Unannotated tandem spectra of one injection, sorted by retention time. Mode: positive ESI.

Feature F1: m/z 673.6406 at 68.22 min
TALL: m/z 391.408
MEDIUM: m/z 373.383 417.410 655.713
SHORT: m/z 233.285 247.254 261.299 265.219 289.240 303.350 307.337 323.289 363.404 637.929 656.576

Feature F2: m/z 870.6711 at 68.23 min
TALL: m/z 462.399 746.798
MEDIUM: m/z 184.145 463.326 558.443 724.579 853.038
SHORT: m/z 489.462 517.489 531.454 544.337 545.273 550.408 559.486 569.595 571.456 577.475 579.828 591.468 613.534 615.819 725.634 745.030 758.948 811.876 824.811 852.034 862.393

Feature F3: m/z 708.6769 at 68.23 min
TALL: m/z 184.070
MEDIUM: m/z 146.979 185.074 551.321 690.707
SHORT: m/z 95.084 97.100 98.059 100.036 116.068 129.904 133.084 140.105 155.027 186.075 233.186 264.782 277.213 294.320 340.316 434.056 451.701 495.257 514.886 607.383 667.228 693.838 704.032

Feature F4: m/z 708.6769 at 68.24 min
TALL: m/z 673.672 690.700 691.641 708.670
MEDIUM: m/z 663.504
SHORT: m/z 184.083 311.290 339.303 340.394 383.326 448.417 451.347 452.547 515.566 563.647 581.538 582.553 585.731 648.628 650.724 664.410 667.230 668.234 692.584 699.960

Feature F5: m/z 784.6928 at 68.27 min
TALL: m/z 488.942 530.579 725.563 782.171
MEDIUM: m/z 184.037 213.061 373.127 459.257 500.562 501.515 508.621 522.457 527.459 528.431 542.520 544.523 545.315 572.458 584.625 601.681 612.150 612.773 641.831 642.859 654.789 738.771 765.959 766.824

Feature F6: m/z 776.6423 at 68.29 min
TALL: m/z 184.065
MEDIUM: m/z 714.533
SHORT: m/z 215.217 312.360 320.387 387.332 465.338 546.600 564.559 590.497 668.559 742.853 747.709 759.635 762.267

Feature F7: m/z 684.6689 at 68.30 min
TALL: m/z 221.082 341.013 355.066 359.024 429.082
MEDIUM: m/z 149.043 225.039 239.092 281.048 342.011 356.069 360.022 411.341 430.082 439.375 467.402
SHORT: m/z 95.085 140.909 168.007 185.897 207.963 266.280 284.998 299.056 383.308 391.048 404.906 475.000

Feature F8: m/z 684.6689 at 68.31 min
TALL: m/z 429.140 649.667 667.683
MEDIUM: m/z 430.115 467.454 666.693
SHORT: m/z 341.106 342.032 355.126 356.188 383.362 411.445 439.432 445.021 446.313 650.877 668.382

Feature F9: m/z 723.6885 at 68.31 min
TALL: m/z 184.070
MEDIUM: m/z 185.074 186.075
SHORT: m/z 95.085 133.084 135.114 146.980 167.866 170.834 357.877 509.422 529.649 683.980 712.204

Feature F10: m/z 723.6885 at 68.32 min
TALL: m/z 364.276 706.632
MEDIUM: m/z 361.306 664.489 681.651 705.662 707.586
SHORT: m/z 184.167 186.054 266.195 297.131 311.286 365.198 426.459 441.280 452.454 477.328 479.466 562.564 598.383 599.516 600.527 625.596 626.631 663.367 665.627 666.491 682.487

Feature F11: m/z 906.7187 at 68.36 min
TALL: m/z 184.000
MEDIUM: m/z 846.719 847.782
SHORT: m/z 592.526 723.736 765.809 845.854 888.780

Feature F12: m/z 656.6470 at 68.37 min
TALL: m/z 656.649
MEDIUM: m/z 638.636 639.696
SHORT: m/z 187.117 202.206 206.225 237.086 238.193 262.297 303.130 325.380 409.385 439.442 483.338 485.149 487.335 495.537 505.710 549.357 550.508 598.964 601.463 607.776 615.388 621.451 640.575 645.448 646.369

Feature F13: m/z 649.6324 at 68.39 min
TALL: m/z 97.100
MEDIUM: m/z 95.084 98.103 109.100 111.116 112.119 649.633
SHORT: m/z 96.088 110.103 121.099 123.115 124.119 125.131 126.135 137.130 138.134 239.233 298.279

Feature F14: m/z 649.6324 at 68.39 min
TALL: m/z 374.416 392.433 393.410
MEDIUM: m/z 373.462 375.406 391.471
SHORT: m/z 137.167 151.120 166.209 191.215 205.223 234.267 235.299 239.191 263.330 290.308 297.334 299.285 322.373 593.495 631.737

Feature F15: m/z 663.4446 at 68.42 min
TALL: m/z 607.405
MEDIUM: m/z 551.361
SHORT: m/z 608.076

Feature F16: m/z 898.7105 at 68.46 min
TALL: m/z 184.069 489.300 839.583
MEDIUM: m/z 351.244 490.243 492.501 520.530 569.505 570.466 593.641 616.464 618.810 619.614 642.526 643.481 644.544 669.552 670.622 879.792 881.114
SHORT: m/z 267.210 487.103 572.529 591.670 592.628 810.887 824.614 882.099

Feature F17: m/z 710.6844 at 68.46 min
TALL: m/z 692.709
MEDIUM: m/z 146.980
SHORT: m/z 95.084 111.115 132.129 182.864 241.143 264.985 286.785 297.275 311.291 327.000 335.085 340.352 341.354 351.386 369.389 370.387 409.795 417.432 450.802 482.043 516.882 620.045 627.155 669.225 678.250 700.634

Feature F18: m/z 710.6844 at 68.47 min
TALL: m/z 692.831
MEDIUM: m/z 675.766 693.722
SHORT: m/z 564.541 674.772 691.771

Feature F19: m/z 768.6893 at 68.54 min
TALL: m/z 579.572 709.575
MEDIUM: m/z 184.038 467.484 468.457 469.463 494.482 495.561 496.586 497.557 522.556 523.522 550.536 551.554 578.622 627.605 751.759
SHORT: m/z 493.572 521.604 525.597 577.772 644.868 750.936

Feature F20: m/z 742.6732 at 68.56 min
TALL: m/z 184.071
MEDIUM: m/z 468.406 469.409 683.488
SHORT: m/z 95.084 146.980 239.233 467.404 495.431 496.438 497.439 524.467 525.470 537.515 552.500 553.500 559.500 601.511

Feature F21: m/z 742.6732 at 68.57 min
TALL: m/z 468.486 469.494 525.566 553.592
MEDIUM: m/z 467.475 496.520 497.508 524.528 552.577 683.624
SHORT: m/z 184.059 440.433 441.421 495.496 523.580 551.584 581.624 601.601 684.638 723.779 724.723 725.655

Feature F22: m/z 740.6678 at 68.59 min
TALL: m/z 467.539 495.562 523.555
MEDIUM: m/z 551.612 681.651 721.781 722.869
SHORT: m/z 313.282 339.247 387.386 463.250 481.223 498.461 579.409 596.883 599.492 600.503 669.574 680.551 685.500 696.631 703.908 707.733 712.715 723.711 731.476 734.954

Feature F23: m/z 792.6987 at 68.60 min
TALL: m/z 493.565 733.557
MEDIUM: m/z 184.109 521.614 575.676 603.814 774.622 775.777
SHORT: m/z 287.251 495.584 519.708 523.615 549.643 556.296 567.579 585.787 587.554 651.759 659.504 680.717 705.597 732.264 762.585 764.078 779.360 781.583

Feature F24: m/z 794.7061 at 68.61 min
TALL: m/z 494.415 495.429 605.547 777.674
MEDIUM: m/z 183.979 493.434 522.472 523.545 549.526 576.643 577.583 604.628 648.756 670.730 735.622
SHORT: m/z 496.365 521.568 537.602 538.621 548.399 551.455 565.622 566.670 575.563 603.509 614.745 653.569 778.828

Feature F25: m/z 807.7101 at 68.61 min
TALL: m/z 184.071
MEDIUM: m/z 146.980
SHORT: m/z 124.998 185.074 186.075 603.523 625.509

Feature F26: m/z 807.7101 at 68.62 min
TALL: m/z 749.616
MEDIUM: m/z 552.525 569.460 625.625 748.949 750.587
SHORT: m/z 184.026 292.012 338.367 358.979 368.267 412.125 419.434 450.445 469.325 512.423 524.454 525.377 533.566 546.695 576.151 581.663 609.521 637.855 667.560 668.927 684.741 790.851

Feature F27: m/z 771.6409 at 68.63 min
TALL: m/z 489.419 515.461 599.505
MEDIUM: m/z 517.547 543.463 571.496 577.618 712.665
SHORT: m/z 183.969 467.399 487.433 493.453 521.592 549.612 711.629 753.754

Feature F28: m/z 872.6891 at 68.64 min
TALL: m/z 184.112
MEDIUM: m/z 490.370 569.853 573.539 608.597 615.643 644.418 731.598 826.210 853.858 854.854
SHORT: m/z 283.068 308.082 352.251 578.729 589.719 593.585 595.760 598.048 600.540 604.134 613.002 619.580 634.135 686.799 812.768 813.893 840.562

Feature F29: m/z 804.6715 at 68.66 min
TALL: m/z 184.010
SHORT: m/z 166.078 185.088 381.039 436.762 520.740 522.614 561.582 609.387 680.636 745.460 746.133 775.229 786.454 793.115

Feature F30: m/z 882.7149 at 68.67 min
TALL: m/z 184.006
MEDIUM: m/z 822.684 823.783
SHORT: m/z 184.978 283.339 508.441 573.545 592.072 597.780 626.424 675.863 676.818 740.764 741.722 784.983 798.718 825.747 839.070 839.858 864.082 865.149 866.177

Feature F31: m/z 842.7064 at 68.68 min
TALL: m/z 184.119 614.746
MEDIUM: m/z 599.544 659.821 719.004 719.702 824.641
SHORT: m/z 296.361 392.294 420.349 552.551 553.362 558.596 560.652 566.384 586.462 602.591 604.556 620.703 681.941 697.722 714.528 773.733 783.915 787.524 812.440 822.945 834.377

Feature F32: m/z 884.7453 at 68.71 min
TALL: m/z 184.046 602.498 866.937
MEDIUM: m/z 185.165 476.432 515.219 523.608 544.127 600.841 603.581 604.944 605.656 611.788 628.584 629.608 635.527 657.673 679.787 698.447 719.941 731.420 763.449 774.306 824.749 826.035 857.828 865.991 878.576

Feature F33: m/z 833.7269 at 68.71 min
TALL: m/z 184.071
MEDIUM: m/z 185.074 186.075
SHORT: m/z 187.078 747.480

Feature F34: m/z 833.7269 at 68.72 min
TALL: m/z 184.114 747.689 775.412 816.704
MEDIUM: m/z 186.120 466.410 474.469 635.351 649.398 693.773 791.620 817.602
SHORT: m/z 185.087 187.056 354.988 455.467 504.794 536.553 567.465 578.525 590.489 651.570 675.251 707.552 710.536 748.731 777.722 805.024

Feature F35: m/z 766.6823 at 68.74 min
TALL: m/z 467.403 493.419 577.511
MEDIUM: m/z 95.084 109.100 155.141 239.234 265.249 465.388 495.434 521.449 549.481
SHORT: m/z 97.100 111.116 121.100 123.115 127.110 135.115 137.131 183.172 184.071 211.203 237.218 247.239 285.239 313.270 523.466 605.542

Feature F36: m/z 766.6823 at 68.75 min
TALL: m/z 467.496 493.489 495.494 577.584
MEDIUM: m/z 465.449 521.506 523.547 549.541 605.606 749.744
SHORT: m/z 439.503

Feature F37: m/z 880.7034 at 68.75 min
TALL: m/z 184.014 820.678 821.697
SHORT: m/z 535.604 697.717 739.752 837.761

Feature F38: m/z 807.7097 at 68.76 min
TALL: m/z 184.071
MEDIUM: m/z 185.074 186.075
SHORT: m/z 146.980

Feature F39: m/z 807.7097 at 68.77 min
TALL: m/z 495.479 748.697 789.841
MEDIUM: m/z 185.112 292.025 303.305 441.381 479.585 481.243 494.459 509.561 523.837 555.384 623.567 625.753 651.612 736.637 737.956 747.474 749.584 750.226 761.830 790.848 791.782 802.193 805.817
SHORT: m/z 313.279 620.403

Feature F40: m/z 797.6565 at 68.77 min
TALL: m/z 184.071
MEDIUM: m/z 797.654
SHORT: m/z 95.084 97.100 109.100 121.100 123.115 124.998 135.115 146.980 185.074 264.984 493.418 495.433 515.400 519.433 521.450 541.416 547.465 575.496 603.525

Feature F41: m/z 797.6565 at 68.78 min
TALL: m/z 515.474 541.479 569.546 597.561 625.643
MEDIUM: m/z 184.038 517.514 543.513 571.568 738.624
SHORT: m/z 185.045 487.416 493.469 495.499 513.542 518.661 519.599 521.621 542.571 547.592 575.563 598.629 603.608 626.638 653.684 656.723 737.674 779.450

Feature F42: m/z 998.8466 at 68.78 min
TALL: m/z 184.071 313.269
MEDIUM: m/z 390.029 746.504
SHORT: m/z 95.084 299.016 334.398 388.025 396.425 480.881 537.518 544.478 745.502 758.385 831.027 846.000

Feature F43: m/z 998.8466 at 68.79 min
TALL: m/z 537.632
MEDIUM: m/z 313.299 427.344 555.633 963.885 981.035
SHORT: m/z 401.289 535.760 563.596 581.626 671.773 715.717 716.842 739.722 852.914 853.774 937.730 939.177 939.850 979.914

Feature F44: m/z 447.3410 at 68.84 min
TALL: m/z 289.105
MEDIUM: m/z 141.045 307.145 429.490
SHORT: m/z 99.123 251.126 279.098 290.136 319.290 387.264 388.204 401.729 403.406 431.337

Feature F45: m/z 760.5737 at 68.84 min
TALL: m/z 184.007
SHORT: m/z 503.339 504.499 517.451 531.461 532.419 545.540

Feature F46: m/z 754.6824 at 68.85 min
TALL: m/z 95.084 109.100 509.449
MEDIUM: m/z 97.100 111.115 123.115 137.131 211.202 481.418 495.433 523.464 537.480
SHORT: m/z 125.130 146.979 151.146 165.161 179.177 183.172 184.070 193.192 207.208 225.218 239.234 467.402 565.509

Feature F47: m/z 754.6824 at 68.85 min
TALL: m/z 481.446 495.472 509.439
MEDIUM: m/z 523.514 537.500
SHORT: m/z 467.436 551.555 565.573 613.573 735.915 736.755

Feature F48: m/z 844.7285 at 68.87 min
TALL: m/z 720.795
MEDIUM: m/z 184.107 593.438 607.399 698.774 785.535 826.972
SHORT: m/z 341.132 381.156 502.824 523.282 588.504 591.114 605.308 611.386 615.493 618.952 633.326 635.568 644.784 663.605 673.950 714.861 741.733 801.888 816.256 827.960 835.942

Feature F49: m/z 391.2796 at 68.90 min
TALL: m/z 373.337
MEDIUM: m/z 149.055 253.133 261.152 279.239 374.352
SHORT: m/z 123.080 137.116 167.019 177.105 217.228 234.266 236.074 237.268 255.135 281.320 285.946 294.314 303.312 306.226 325.220 331.104 333.068 342.126 345.370 349.218 349.838 355.238

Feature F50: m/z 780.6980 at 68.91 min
TALL: m/z 184.071
MEDIUM: m/z 95.084 109.100 146.980 481.418 507.434 509.450 521.449 535.464 549.480 563.494 597.478
SHORT: m/z 97.100 121.100 123.116 135.115 137.130 185.074 186.075 237.217 299.254 389.302 493.417 523.474 537.474 575.491 591.535 656.624

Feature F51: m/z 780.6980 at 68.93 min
TALL: m/z 521.568 535.628 656.821 721.643 762.724
MEDIUM: m/z 166.081 313.258 509.593 523.757 549.690 563.695 597.486 744.867 764.019
SHORT: m/z 231.223 311.348 392.350 399.069 500.450 537.666 608.622 615.514 639.849 722.384 738.453 751.726 752.563 757.268

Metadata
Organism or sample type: Homo sapiens
Mass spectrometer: LTQ Orbitrap Velos
Time: 7 h
Extract: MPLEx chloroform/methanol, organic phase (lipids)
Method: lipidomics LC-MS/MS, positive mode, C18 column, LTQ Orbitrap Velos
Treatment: pandemic H1N1 influenza virus (Cal04)
Material: cultured lung cells, lipid extract
Strain: Calu-3
Title: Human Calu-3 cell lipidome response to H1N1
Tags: omics, lipidomics, H7N9
